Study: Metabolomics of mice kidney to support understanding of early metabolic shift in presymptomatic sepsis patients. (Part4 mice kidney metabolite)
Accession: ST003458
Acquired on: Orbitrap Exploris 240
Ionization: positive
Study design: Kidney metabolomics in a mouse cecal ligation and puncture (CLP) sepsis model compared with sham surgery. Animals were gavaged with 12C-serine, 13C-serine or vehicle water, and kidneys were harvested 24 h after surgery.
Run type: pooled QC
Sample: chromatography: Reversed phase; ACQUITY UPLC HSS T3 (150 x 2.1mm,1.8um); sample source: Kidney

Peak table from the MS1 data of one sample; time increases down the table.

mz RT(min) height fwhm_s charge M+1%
257.124 1.19 3.8e5 3 - -
308.098 1.19 3.2e5 3 - -
275.173 1.20 8.5e5 3 - -
237.181 1.20 8.1e5 3 - -
177.087 1.20 4.8e5 3 - -
119.118 1.20 3.6e5 3 - -
132.065 1.20 3.4e5 3 - -
236.113 1.20 2.7e5 5 - -
162.124 1.21 2.0e6 3 - -
116.071 1.21 1.4e6 3 - -
158.092 1.21 1.2e6 3 - -
176.116 1.21 9.4e5 3 - -
157.108 1.21 4.5e5 3 - -
70.065 1.21 2.8e5 3 - -
247.058 1.21 2.4e5 3 - -
247.985 1.22 7.7e5 3 - -
153.092 1.22 6.3e5 3 - -
76.076 1.22 5.6e5 3 - -
210.134 1.22 3.8e5 3 - -
282.118 1.22 3.6e5 3 - -
109.076 1.22 2.9e5 3 - -
239.150 1.22 2.3e5 3 - -
264.108 1.23 2.1e6 3 - -
198.097 1.23 1.6e6 4 - -
198.124 1.23 1.4e6 3 - -
132.102 1.23 8.2e5 3 - -
180.087 1.23 7.9e5 4 - -
134.117 1.23 6.6e5 5 - -
349.033 1.23 5.3e5 3 - -
183.086 1.24 6.6e5 3 - -
232.140 1.24 5.8e5 5 - -
129.055 1.24 2.8e5 3 - -
85.028 1.24 2.7e5 7 - -
69.033 1.24 2.6e5 3 - -
207.098 1.24 2.5e5 7 - -
163.060 1.24 2.4e5 5 - -
262.151 1.25 1.2e6 3 - -
141.999 1.25 1.2e6 3 - -
205.068 1.25 8.9e5 3 - -
335.193 1.25 6.4e5 3 - -
234.108 1.25 5.6e5 3 - -
389.132 1.25 3.9e5 3 - -
122.027 1.26 3.3e5 4 - -
90.091 1.26 3.3e5 5 - -
145.050 1.26 2.8e5 7 - -
289.162 1.28 2.4e5 3 - -
203.053 1.30 4.7e5 5 - -
240.054 1.30 3.3e5 4 - -
176.103 1.30 2.6e5 3 - -
237.181 1.31 9.3e5 3 - -
233.063 1.31 2.9e5 3 - -
259.086 1.32 1.2e6 3 - -
244.079 1.32 1.1e6 2 - -
190.107 1.32 8.3e5 5 - -
260.053 1.32 7.1e5 2 - -
194.102 1.32 6.3e5 3 - -
241.130 1.32 5.7e5 3 - -
250.985 1.32 5.6e5 3 - -
176.092 1.32 5.6e5 3 - -
159.076 1.32 2.7e5 4 - -
150.076 1.33 1.2e6 3 - -
147.076 1.33 1.2e6 2 - -
166.053 1.33 1.0e6 3 - -
132.102 1.33 1.0e6 3 - -
315.168 1.33 7.3e5 3 - -
139.015 1.33 7.3e5 3 - -
133.050 1.33 6.4e5 4 - -
132.065 1.33 4.7e5 3 - -
262.103 1.33 4.5e5 3 - -
199.086 1.33 4.2e5 3 - -
115.039 1.33 2.7e5 3 - -
120.065 1.33 2.3e5 2 - -
395.048 1.34 1.9e6 2 - -
204.087 1.34 1.6e6 3 1 10
177.087 1.34 1.3e6 3 - -
224.993 1.34 9.4e5 3 - -
426.985 1.34 8.3e5 3 - -
86.096 1.34 8.2e5 3 - -
286.961 1.34 6.3e5 3 - -
186.076 1.34 6.0e5 3 - -
222.097 1.34 4.1e5 3 - -
624.067 1.34 3.7e5 3 - -
235.092 1.34 3.4e5 3 - -
170.092 1.36 1.3e6 3 - -
69.033 1.36 9.6e5 3 - -
303.178 1.36 9.6e5 3 - -
276.167 1.36 8.9e5 3 - -
130.086 1.36 4.6e5 3 - -
144.102 1.36 3.9e5 3 - -
291.130 1.37 1.1e6 3 - -
290.146 1.37 3.4e5 3 - -
159.051 1.37 3.4e5 3 - -
69.137 1.39 1.5e6 3 - -
172.166 1.39 1.1e6 3 - -
288.248 1.39 5.6e5 3 - -
191.102 1.39 4.8e5 3 - -
275.135 1.39 4.0e5 3 - -
73.969 1.39 3.4e5 31 - -
173.092 1.39 2.7e5 3 - -
341.331 1.40 1.4e6 3 - -
85.028 1.40 1.3e6 3 - -
163.110 1.40 1.3e6 3 - -
203.086 1.40 9.0e5 4 - -
279.191 1.40 6.8e5 3 - -
111.148 1.40 6.7e5 3 - -
114.055 1.40 2.5e5 5 - -
117.959 1.41 1.5e6 16 - -
69.045 1.41 7.6e5 5 - -
248.124 1.41 5.3e5 3 - -
89.964 1.41 5.1e5 23 - -
245.077 1.41 4.3e5 2 - -
263.087 1.41 2.6e5 2 - -
188.176 1.42 1.2e6 3 - -
88.076 1.42 3.2e5 6 - -
307.161 1.42 2.5e5 2 - -
129.066 1.42 2.3e5 3 - -
247.042 1.43 9.1e5 3 - -
235.092 1.43 4.7e5 3 - -
117.959 1.44 1.2e6 3 - -
304.162 1.45 1.3e6 3 - -
114.091 1.45 9.6e5 5 - -
72.081 1.45 3.3e5 3 - -
205.082 1.45 2.7e5 3 - -
337.161 1.46 1.5e6 3 - -
204.087 1.46 9.6e5 5 1 9
161.092 1.46 9.1e5 3 - -
138.052 1.46 6.8e5 3 - -
222.097 1.46 5.9e5 5 - -
117.068 1.46 5.6e5 3 - -
162.076 1.46 5.2e5 3 - -
186.076 1.46 4.6e5 5 - -
260.053 1.46 3.1e5 5 - -
221.113 1.46 3.1e5 3 - -
278.128 1.46 2.8e5 3 - -
144.065 1.46 2.5e5 5 - -
514.172 1.48 1.3e6 3 1 33
215.995 1.48 1.1e6 3 - -
399.108 1.48 8.9e5 3 - -
285.053 1.48 8.2e5 3 - -
231.134 1.48 5.2e5 3 - -
384.144 1.48 3.9e5 3 - -
422.099 1.48 3.5e5 3 - -
244.079 1.49 1.1e6 5 1 9
189.135 1.50 1.7e6 3 - -
168.087 1.50 1.3e6 3 - -
117.959 1.50 1.1e6 4 - -
150.076 1.50 6.9e5 3 - -
120.066 1.50 3.5e5 3 - -
133.050 1.50 3.1e5 3 - -
218.114 1.50 2.5e5 2 - -
294.118 1.51 3.0e5 4 - -
132.066 1.51 2.5e5 3 - -
176.128 1.52 1.7e6 3 1 8
132.069 1.52 4.5e5 3 - -
192.123 1.53 5.5e5 3 - -
273.119 1.53 3.9e5 3 - -
227.125 1.54 5.7e5 3 - -
147.076 1.54 4.9e5 2 - -
115.063 1.54 3.0e5 2 - -
245.136 1.54 2.7e5 2 - -
289.047 1.54 2.6e5 4 - -
232.001 1.54 2.5e5 3 - -
143.082 1.56 1.6e6 3 - -
201.087 1.56 1.1e6 3 - -
133.074 1.56 1.1e6 4 - -
191.103 1.56 9.7e5 3 - -
244.166 1.56 7.0e5 2 - -
249.108 1.56 6.7e5 3 - -
263.087 1.56 5.8e5 2 - -
347.229 1.56 5.2e5 2 - -
100.076 1.56 5.0e5 3 - -
148.060 1.56 4.6e5 3 - -
162.956 1.56 4.6e5 3 - -
130.086 1.56 4.5e5 3 - -
188.128 1.56 4.3e5 3 - -
204.123 1.56 4.3e5 3 - -
276.119 1.56 3.9e5 2 - -
186.112 1.56 3.4e5 3 - -
308.134 1.56 3.4e5 3 - -
296.134 1.56 3.0e5 5 - -
232.118 1.56 2.8e5 3 - -
203.103 1.56 2.8e5 2 - -
87.044 1.56 2.7e5 3 - -
157.061 1.56 2.4e5 2 - -
116.071 1.58 1.8e6 6 - -
210.061 1.58 3.5e5 3 - -
260.197 1.58 2.5e5 3 - -
255.145 1.59 1.3e6 3 1 11
152.071 1.59 1.1e6 3 1 7
244.129 1.59 3.3e5 3 - -
102.091 1.60 1.1e6 3 1 6
225.123 1.60 6.0e5 3 1 11
74.096 1.60 3.0e5 9 - -
361.165 1.61 6.8e5 3 1 15
132.102 1.61 3.4e5 3 1 5
521.106 1.61 2.9e5 3 - -
171.076 1.62 7.0e5 3 1 9
277.103 1.62 6.1e5 3 1 12
259.093 1.62 5.6e5 3 - -
247.140 1.62 4.2e5 3 - -
260.124 1.62 3.9e5 3 - -
80.049 1.62 3.0e5 14 - -
252.078 1.62 2.6e5 3 - -
246.091 1.64 2.8e5 4 - -
161.092 1.65 1.8e6 3 1 7
144.065 1.65 1.4e6 3 1 7
175.108 1.66 5.2e5 4 - -
148.133 1.67 5.7e5 4 1 8
217.118 1.67 5.5e5 4 1 9
217.068 1.67 4.6e5 4 1 9
236.113 1.68 3.2e5 9 - -
288.228 1.68 2.4e5 4 1 12
163.060 1.68 2.4e5 4 - -
80.049 1.70 4.4e5 4 - -
303.166 1.70 3.9e5 4 - -
188.115 1.70 3.8e5 4 2 18
89.964 1.71 5.9e5 10 - -
375.224 1.71 2.7e5 4 1 17
74.096 1.73 1.6e6 4 1 5
248.113 1.73 7.4e5 4 1 11
189.123 1.73 4.6e5 4 1 10
95.060 1.73 3.0e5 4 - -
88.076 1.73 2.7e5 24 - -
190.144 1.73 2.5e5 5 - -
117.959 1.76 1.2e6 17 1 1
204.147 1.76 3.8e5 3 - -
302.067 1.76 2.5e5 3 - -
198.087 1.77 4.8e5 3 - -
144.048 1.77 3.3e5 3 - -
73.969 1.77 2.5e5 8 - -
187.108 1.78 2.0e6 3 1 8
176.139 1.78 1.0e6 3 1 7
69.045 1.78 5.2e5 13 - -
171.076 1.78 4.9e5 3 1 6
89.964 1.78 4.6e5 5 - -
117.066 1.78 4.2e5 3 - -
232.129 1.79 9.8e5 3 1 10
80.049 1.79 8.2e5 6 - -
173.092 1.79 3.6e5 3 - -
179.128 1.79 2.6e5 14 - -
229.118 1.80 1.7e6 3 1 8
278.117 1.80 6.7e5 3 - -
375.710 1.80 5.8e5 3 2 38
399.145 1.81 1.1e6 3 1 18
324.059 1.81 4.6e5 3 1 23
269.113 1.81 3.2e5 3 - -
253.129 1.83 2.1e6 3 1 11
119.090 1.83 1.4e6 3 1 3
255.098 1.83 8.5e5 3 1 14
123.055 1.83 7.2e5 3 1 6
235.119 1.83 3.0e5 3 - -
301.151 1.83 2.7e5 3 - -
577.162 1.83 2.3e5 3 - -
116.107 1.84 1.8e6 3 1 6
160.133 1.84 1.5e6 3 1 8
218.011 1.84 8.3e5 3 1 8
289.085 1.84 7.2e5 3 1 11
406.164 1.84 7.1e5 3 1 20
405.156 1.84 5.4e5 3 - -
693.233 1.84 3.4e5 3 - -
694.239 1.84 3.1e5 3 - -
460.083 1.84 2.6e5 3 - -
522.235 1.84 2.5e5 3 - -
278.153 1.85 1.5e6 3 1 13
176.164 1.85 8.4e5 3 1 10
311.127 1.85 2.7e5 3 - -
177.087 1.86 1.1e6 3 1 6
144.048 1.87 1.7e6 3 - -
117.959 1.87 1.1e6 5 - -
104.071 1.87 7.1e5 3 - -
89.964 1.87 4.1e5 4 - -
287.117 1.87 3.7e5 3 - -
347.204 1.87 2.4e5 3 - -
80.049 1.88 1.4e6 13 1 5
222.112 1.88 1.1e6 6 - -
358.113 1.88 8.9e5 3 1 16
256.275 1.89 6.0e5 3 - -
245.113 1.89 4.9e5 3 1 10
207.098 1.89 4.4e5 3 - -
255.145 1.89 3.2e5 3 - -
140.143 1.89 2.9e5 3 - -
167.091 1.89 2.7e5 19 - -
246.156 1.91 1.4e6 3 1 10
261.145 1.91 9.5e5 3 1 13
174.087 1.91 2.8e5 3 - -
74.060 1.91 2.7e5 3 - -
73.969 1.91 2.6e5 7 - -
185.128 1.91 2.6e5 8 2 21
134.081 1.92 1.2e6 3 - -
131.118 1.92 6.1e5 3 - -
118.123 1.92 5.0e5 3 - -
114.091 1.92 4.3e5 10 1 6
241.130 1.92 2.6e5 3 - -
132.958 1.92 2.4e5 36 - -
84.044 1.93 1.5e6 4 1 4
145.050 1.93 8.3e5 4 1 7
289.187 1.94 5.6e5 3 1 16
75.026 1.94 3.3e5 3 - -
173.092 1.95 6.0e5 5 1 8
246.181 1.96 1.0e6 3 1 11
217.068 1.97 1.1e6 4 1 8
276.167 1.97 1.1e6 3 1 9
212.113 1.97 7.5e5 4 1 8
146.027 2.00 1.2e6 4 1 6
272.172 2.00 6.8e5 3 1 11
259.092 2.01 6.0e5 4 1 12
130.086 2.01 4.4e5 4 - -
88.076 2.02 2.5e5 31 - -
360.142 2.04 3.6e5 4 1 15
189.087 2.06 2.5e5 4 - -
144.065 2.07 1.8e6 4 1 7
262.176 2.07 4.2e5 3 1 11
102.055 2.07 2.4e5 4 - -
232.165 2.09 1.4e6 4 1 9
189.073 2.09 2.8e5 17 - -
190.964 2.10 1.2e6 4 1 3
162.969 2.10 3.4e5 4 - -
144.958 2.10 2.7e5 4 - -
233.113 2.11 1.4e6 4 1 11
117.959 2.12 1.2e6 19 - -
264.101 2.13 2.7e5 3 1 10
73.969 2.14 3.0e5 3 - -
230.113 2.17 4.5e5 4 1 12
189.123 2.18 1.1e6 4 1 7
69.045 2.19 4.7e5 18 - -
141.959 2.23 2.7e5 7 - -
261.145 2.25 6.2e5 4 1 13
256.082 2.25 3.8e5 4 1 10
457.169 2.25 3.3e5 5 1 20
124.039 2.25 2.5e5 4 - -
158.118 2.29 7.2e5 4 1 9
89.964 2.30 6.2e5 11 - -
353.029 2.34 6.2e5 3 1 13
249.983 2.34 5.0e5 4 1 5
102.055 2.34 3.6e5 5 1 5
352.021 2.34 2.8e5 3 - -
162.112 2.37 3.5e5 5 1 7
274.187 2.41 1.7e6 4 1 12
250.128 2.45 3.7e5 6 1 11
85.028 2.46 5.9e5 2 - -
145.049 2.47 6.8e5 4 1 8
73.969 2.47 3.0e5 32 - -
205.121 2.47 2.6e5 4 - -
85.028 2.48 5.6e5 3 - -
90.055 2.48 2.6e5 3 - -
161.092 2.49 1.4e6 4 1 6
260.197 2.49 1.1e6 5 1 13
141.066 2.49 4.5e5 5 1 7
113.034 2.50 5.6e5 4 1 4
276.101 2.53 5.4e5 4 1 10
276.167 2.57 3.0e5 5 1 12
84.044 2.59 9.0e5 6 - -
191.103 2.60 1.2e6 4 1 8
120.065 2.60 5.5e5 4 1 5
173.092 2.60 4.0e5 4 1 9
80.049 2.60 3.3e5 7 - -
117.959 2.62 1.3e6 27 - -
218.114 2.62 7.3e5 5 1 8
200.103 2.62 6.1e5 4 1 8
201.087 2.62 5.0e5 4 1 10
259.092 2.63 3.1e5 3 1 12
286.140 2.64 3.6e5 5 1 12
304.150 2.65 3.6e5 5 1 12
306.160 2.67 6.6e5 6 1 10
154.097 2.67 2.8e5 4 1 7
218.139 2.71 1.7e6 5 1 10
304.162 2.71 2.7e5 5 1 9
229.155 2.75 3.6e5 6 1 13
269.161 2.78 1.4e6 4 1 13
309.138 2.82 1.1e6 5 1 16
188.074 2.82 6.7e5 4 1 8
117.959 2.83 1.3e6 13 - -
146.092 2.83 4.7e5 5 1 5
150.076 2.86 1.9e6 5 1 6
115.039 2.86 7.3e5 4 1 6
85.028 2.86 6.0e5 4 1 4
73.028 2.86 3.7e5 5 1 4
182.102 2.86 2.9e5 5 1 7
97.028 2.86 2.5e5 5 1 5
80.049 2.87 4.0e5 16 - -
248.124 2.87 2.8e5 6 1 11
117.959 3.02 1.3e6 17 - -
166.086 3.02 3.0e5 4 - -
247.129 3.04 1.6e6 5 1 12
72.081 3.08 4.6e5 6 1 5
80.049 3.11 4.2e5 16 - -
204.087 3.12 4.3e5 5 1 9
349.208 3.12 3.7e5 6 1 15
212.113 3.17 5.4e5 5 1 9
217.068 3.17 4.0e5 5 1 9
163.060 3.17 4.0e5 5 1 7
162.076 3.18 8.8e5 5 1 7
76.039 3.18 2.8e5 5 - -
306.159 3.27 1.1e6 6 1 11
203.139 3.29 2.6e5 5 1 9
191.103 3.31 5.2e5 4 1 9
117.959 3.33 1.4e6 15 - -
112.050 3.34 4.5e5 5 1 4
278.117 3.34 3.4e5 5 1 11
244.093 3.34 2.5e5 5 1 10
